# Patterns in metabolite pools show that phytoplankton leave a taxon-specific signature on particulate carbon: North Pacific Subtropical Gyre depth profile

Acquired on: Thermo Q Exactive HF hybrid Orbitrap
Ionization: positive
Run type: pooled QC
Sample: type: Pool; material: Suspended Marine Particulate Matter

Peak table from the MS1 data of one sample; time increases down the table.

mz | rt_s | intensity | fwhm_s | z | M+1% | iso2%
147.100 | 140 | 1.8e5 | 1 | - | - | -
134.094 | 141 | 2.0e4 | 2 | - | - | -
181.127 | 141 | 1.4e5 | 4 | - | - | -
164.101 | 141 | 7.1e4 | 3 | - | - | -
197.123 | 141 | 4.0e4 | 3 | - | - | -
126.972 | 141 | 3.0e4 | 247 | - | - | -
171.101 | 141 | 2.0e4 | 5 | - | - | -
265.104 | 141 | 1.8e4 | 15 | - | - | -
166.136 | 142 | 6.2e4 | 3 | - | - | -
133.086 | 142 | 3.5e4 | 4 | - | - | -
163.117 | 142 | 3.4e4 | 3 | - | - | -
180.120 | 142 | 2.8e4 | 3 | - | - | -
133.101 | 142 | 2.0e4 | 64 | - | - | -
142.052 | 142 | 1.9e4 | 3 | - | - | -
207.124 | 142 | 1.8e4 | 2 | - | - | -
164.126 | 143 | 3.2e4 | 3 | - | - | -
116.972 | 143 | 2.0e4 | 82 | - | - | -
120.056 | 143 | 3.6e4 | 184 | - | - | -
171.088 | 143 | 2.4e4 | 132 | - | - | -
122.020 | 143 | 2.3e4 | 119 | - | - | -
171.102 | 143 | 2.2e4 | 5 | - | - | -
110.084 | 143 | 1.8e4 | 4 | - | - | -
115.964 | 144 | 5.7e4 | 218 | - | - | -
176.972 | 144 | 5.5e4 | 293 | - | - | -
295.165 | 144 | 3.5e4 | 5 | - | - | -
124.051 | 144 | 2.2e4 | 165 | - | - | -
227.114 | 144 | 2.2e4 | 82 | - | - | -
347.168 | 145 | 2.0e4 | 3 | - | - | -
115.039 | 145 | 1.8e4 | 21 | - | - | -
111.081 | 146 | 2.9e4 | 10 | - | - | -
141.047 | 147 | 1.6e5 | 1 | 1 | 13 | -
216.096 | 147 | 1.3e5 | 13 | - | - | -
265.155 | 147 | 7.4e4 | 4 | - | - | -
190.073 | 147 | 3.4e4 | 4 | - | - | -
101.035 | 147 | 3.3e4 | 157 | - | - | -
113.035 | 147 | 3.1e4 | 4 | - | - | -
185.024 | 147 | 2.5e4 | 22 | - | - | -
144.066 | 147 | 2.1e4 | 10 | - | - | -
122.060 | 147 | 2.1e4 | 29 | - | - | -
197.140 | 147 | 2.1e4 | 4 | - | - | -
109.023 | 147 | 2.0e4 | 14 | - | - | -
144.982 | 147 | 1.9e4 | 3 | - | - | -
213.983 | 147 | 1.9e4 | 31 | - | - | -
208.040 | 147 | 1.8e4 | 5 | - | - | -
153.055 | 147 | 1.8e4 | 15 | - | - | -
253.216 | 147 | 1.7e4 | 4 | - | - | -
174.128 | 147 | 1.7e4 | 4 | - | - | -
197.117 | 147 | 1.8e4 | 23 | - | - | -
157.061 | 148 | 2.4e4 | 117 | - | - | -
171.101 | 148 | 2.1e4 | 5 | - | - | -
196.119 | 148 | 2.0e4 | 14 | - | - | -
136.062 | 149 | 1.2e5 | 5 | - | - | -
217.107 | 149 | 1.9e4 | 26 | - | - | -
118.069 | 150 | 4.2e4 | 68 | - | - | -
218.975 | 150 | 2.2e4 | 33 | - | - | -
185.024 | 150 | 1.8e4 | 12 | - | - | -
269.248 | 150 | 1.9e4 | 13 | - | - | -
152.057 | 151 | 4.8e4 | 5 | - | - | -
113.035 | 151 | 1.8e4 | 4 | - | - | -
173.081 | 151 | 1.7e4 | 24 | - | - | -
117.960 | 151 | 2.4e4 | 182 | - | - | -
107.050 | 152 | 1.8e4 | 29 | - | - | -
156.949 | 154 | 1.8e4 | 11 | - | - | -
209.140 | 154 | 1.7e4 | 13 | - | - | -
181.145 | 154 | 1.8e4 | 19 | - | - | -
171.101 | 154 | 2.4e4 | 6 | - | - | -
109.102 | 155 | 1.1e5 | 105 | - | - | -
245.186 | 155 | 1.1e5 | 6 | 1 | 14 | -
295.165 | 155 | 5.9e4 | 5 | - | - | -
290.160 | 155 | 5.9e4 | 4 | - | - | -
214.115 | 155 | 4.6e4 | 15 | - | - | -
111.081 | 155 | 3.1e4 | 8 | - | - | -
237.001 | 156 | 1.8e4 | 18 | - | - | -
137.071 | 156 | 2.8e4 | 161 | - | - | -
206.068 | 156 | 2.7e4 | 3 | - | - | -
158.129 | 156 | 2.7e4 | 147 | - | - | -
147.113 | 156 | 2.0e4 | 43 | - | - | -
174.128 | 157 | 1.8e4 | 2 | - | - | -
323.091 | 158 | 1.7e4 | 13 | - | - | -
136.062 | 158 | 1.6e5 | 6 | - | - | -
230.065 | 158 | 2.2e4 | 19 | - | - | -
171.101 | 158 | 2.1e4 | 9 | - | - | -
316.053 | 158 | 1.7e4 | 5 | - | - | -
214.115 | 159 | 4.7e4 | 4 | - | - | -
190.072 | 160 | 3.4e4 | 5 | - | - | -
149.045 | 160 | 6.3e4 | 5 | - | - | -
167.056 | 161 | 8.7e4 | 4 | - | - | -
169.035 | 161 | 2.0e4 | 3 | - | - | -
214.118 | 162 | 2.2e4 | 6 | - | - | -
370.695 | 162 | 2.6e4 | 3 | - | - | -
171.101 | 163 | 2.2e4 | 8 | - | - | -
287.190 | 163 | 2.1e4 | 3 | - | - | -
298.186 | 163 | 3.1e4 | 4 | - | - | -
281.160 | 163 | 3.7e4 | 4 | - | - | -
326.218 | 163 | 3.1e4 | 4 | - | - | -
292.129 | 163 | 2.0e4 | 4 | - | - | -
303.142 | 164 | 3.6e4 | 4 | - | - | -
136.062 | 165 | 1.1e5 | 7 | - | - | -
214.064 | 165 | 5.2e4 | 12 | - | - | -
96.069 | 165 | 3.3e4 | 173 | - | - | -
104.090 | 165 | 2.5e4 | 90 | - | - | -
179.066 | 165 | 1.7e4 | 8 | - | - | -
269.211 | 166 | 2.6e4 | 174 | - | - | -
444.163 | 166 | 2.3e4 | 3 | - | - | -
165.046 | 166 | 2.2e4 | 18 | - | - | -
196.091 | 166 | 1.9e4 | 3 | - | - | -
149.096 | 166 | 1.7e4 | 4 | - | - | -
216.094 | 166 | 1.2e5 | 29 | - | - | -
252.973 | 166 | 2.1e4 | 37 | - | - | -
150.040 | 166 | 2.1e4 | 51 | - | - | -
436.343 | 166 | 2.1e4 | 38 | - | - | -
388.254 | 166 | 5.1e4 | 4 | - | - | -
118.069 | 166 | 4.1e4 | 11 | - | - | -
371.228 | 166 | 2.5e4 | 4 | - | - | -
137.096 | 166 | 2.1e4 | 62 | - | - | -
193.145 | 166 | 2.0e4 | 35 | - | - | -
219.174 | 166 | 1.7e4 | 5 | - | - | -
172.170 | 167 | 2.4e4 | 145 | - | - | -
115.039 | 167 | 2.0e4 | 7 | - | - | -
114.111 | 167 | 1.7e4 | 20 | - | - | -
136.062 | 167 | 9.9e4 | 1 | - | - | -
110.084 | 167 | 2.1e4 | 74 | - | - | -
109.023 | 167 | 1.9e4 | 14 | - | - | -
416.286 | 167 | 1.8e4 | 2 | - | - | -
239.034 | 167 | 1.9e4 | 7 | - | - | -
151.938 | 167 | 1.8e4 | 27 | - | - | -
97.029 | 167 | 1.8e4 | 12 | - | - | -
141.055 | 167 | 1.8e4 | 20 | - | - | -
161.056 | 168 | 4.2e4 | 147 | - | - | -
298.042 | 168 | 2.0e4 | 8 | - | - | -
225.098 | 168 | 1.8e4 | 4 | - | - | -
137.108 | 168 | 3.3e4 | 168 | - | - | -
295.165 | 168 | 3.1e4 | 5 | - | - | -
207.124 | 168 | 1.9e4 | 2 | - | - | -
128.090 | 168 | 1.9e4 | 27 | - | - | -
133.086 | 168 | 1.8e4 | 23 | - | - | -
198.107 | 168 | 1.8e4 | 3 | - | - | -
156.966 | 168 | 1.7e4 | 8 | - | - | -
372.223 | 169 | 3.4e4 | 7 | - | - | -
400.254 | 169 | 3.0e4 | 5 | - | - | -
377.178 | 169 | 2.8e4 | 6 | - | - | -
111.040 | 169 | 2.3e4 | 35 | - | - | -
181.145 | 169 | 1.8e4 | 15 | - | - | -
136.062 | 169 | 1.8e5 | 5 | - | - | -
356.192 | 169 | 7.9e4 | 16 | - | - | -
171.101 | 169 | 1.9e4 | 8 | - | - | -
237.001 | 169 | 1.9e4 | 9 | - | - | -
130.061 | 170 | 8.7e4 | 172 | - | - | -
209.140 | 170 | 2.2e4 | 65 | - | - | -
181.086 | 170 | 1.9e4 | 9 | - | - | -
197.104 | 170 | 1.7e5 | 168 | - | - | -
127.050 | 170 | 9.7e4 | 17 | - | - | -
139.087 | 170 | 3.6e4 | 142 | - | - | -
153.066 | 170 | 3.0e4 | 158 | - | - | -
174.128 | 170 | 1.9e4 | 11 | - | - | -
195.088 | 171 | 1.4e5 | 315 | - | - | -
111.081 | 171 | 3.2e4 | 13 | - | - | -
134.081 | 171 | 2.7e4 | 82 | - | - | -
122.060 | 171 | 2.2e4 | 76 | - | - | -
152.039 | 171 | 2.0e4 | 5 | - | - | -
151.087 | 171 | 1.8e4 | 6 | - | - | -
217.107 | 172 | 1.8e4 | 19 | - | - | -
355.196 | 172 | 2.8e4 | 7 | - | - | -
113.083 | 173 | 1.8e4 | 6 | - | - | -
139.982 | 173 | 4.5e4 | 224 | - | - | -
154.061 | 173 | 3.0e4 | 161 | - | - | -
193.109 | 173 | 1.7e4 | 7 | - | - | -
156.077 | 174 | 1.2e5 | 180 | - | - | -
226.975 | 174 | 2.3e4 | 92 | - | - | -
213.983 | 174 | 1.8e4 | 5 | - | - | -
269.248 | 174 | 1.9e4 | 7 | - | - | -
175.108 | 174 | 2.3e4 | 54 | - | - | -
214.064 | 175 | 4.9e4 | 6 | - | - | -
171.101 | 175 | 1.9e4 | 7 | - | - | -
136.062 | 175 | 1.2e5 | 3 | - | - | -
361.147 | 175 | 6.3e4 | 8 | - | - | -
384.223 | 175 | 6.1e4 | 13 | - | - | -
130.069 | 176 | 3.0e4 | 104 | - | - | -
213.284 | 177 | 3.0e4 | 23 | - | - | -
214.900 | 177 | 2.9e4 | 33 | - | - | -
170.985 | 177 | 3.2e4 | 165 | - | - | -
178.991 | 177 | 1.7e4 | 5 | - | - | -
148.019 | 177 | 1.7e4 | 3 | - | - | -
195.138 | 177 | 2.5e4 | 164 | - | - | -
109.040 | 177 | 1.7e4 | 11 | - | - | -
111.045 | 178 | 2.1e5 | 1 | - | - | -
128.107 | 178 | 1.7e5 | 14 | - | - | -
113.060 | 178 | 1.6e5 | 1 | - | - | -
130.086 | 178 | 1.6e5 | 1 | - | - | -
110.060 | 178 | 1.4e5 | 1 | - | - | -
141.047 | 178 | 1.4e5 | 1 | - | - | -
104.071 | 178 | 1.3e5 | 167 | - | - | -
113.024 | 178 | 1.3e5 | 1 | - | - | -
112.076 | 178 | 9.5e4 | 151 | - | - | -
151.097 | 178 | 9.0e4 | 1 | - | - | -
126.055 | 178 | 7.8e4 | 1 | - | - | -
127.076 | 178 | 7.6e4 | 6 | - | - | -
115.039 | 178 | 7.6e4 | 1 | - | - | -
141.091 | 178 | 7.6e4 | 2 | - | - | -
159.011 | 178 | 7.5e4 | 3 | - | - | -
